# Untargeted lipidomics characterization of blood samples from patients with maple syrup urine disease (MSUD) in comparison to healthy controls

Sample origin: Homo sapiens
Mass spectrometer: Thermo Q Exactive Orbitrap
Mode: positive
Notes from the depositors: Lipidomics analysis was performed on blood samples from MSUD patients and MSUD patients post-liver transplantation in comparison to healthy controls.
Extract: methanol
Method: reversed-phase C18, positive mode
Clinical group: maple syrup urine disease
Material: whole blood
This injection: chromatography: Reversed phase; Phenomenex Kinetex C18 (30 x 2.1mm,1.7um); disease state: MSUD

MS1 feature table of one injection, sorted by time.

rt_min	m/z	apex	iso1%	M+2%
4.61	425.3621	1.9e4	-	-
4.63	450.3578	6.2e4	-	-
4.63	517.4307	3.0e4	-	-
4.63	835.6181	2.7e4	-	-
4.63	476.3583	2.6e4	-	-
4.63	595.4971	2.2e4	-	-
4.63	742.6192	2.1e4	-	-
4.63	479.3352	1.9e4	-	-
4.63	210.1489	1.7e4	-	-
4.66	413.2661	7.7e4	-	-
4.66	429.2892	6.3e4	-	-
4.66	751.5628	3.9e4	-	-
4.66	163.1693	3.6e4	-	-
4.66	902.6767	2.6e4	-	-
4.66	193.0064	2.2e4	-	-
4.66	728.6062	2.2e4	-	-
4.66	540.4465	2.1e4	-	-
4.66	144.1747	1.9e4	-	-
4.66	290.2689	1.7e4	-	-
4.70	272.2583	1.6e4	-	-
4.72	290.0814	6.7e4	-	-
4.72	269.1750	2.0e4	-	-
4.72	590.3899	1.7e4	-	-
4.74	343.2953	1.7e5	19	-
4.74	516.2085	9.3e4	34	-
4.74	271.0505	3.4e4	-	-
4.74	382.1707	3.1e4	-	-
4.74	503.3342	2.8e4	-	-
4.74	354.2764	2.7e4	-	-
4.74	399.3583	2.7e4	-	-
4.74	182.1419	2.4e4	-	-
4.74	679.4386	2.3e4	-	-
4.74	240.2279	2.2e4	-	-
4.74	228.2095	1.8e4	-	-
4.77	256.1842	1.2e5	-	-
4.77	340.1240	1.1e5	-	-
4.77	360.1500	9.0e4	-	-
4.77	332.3311	6.3e4	-	-
4.77	430.3891	5.7e4	-	-
4.77	262.1499	5.5e4	-	-
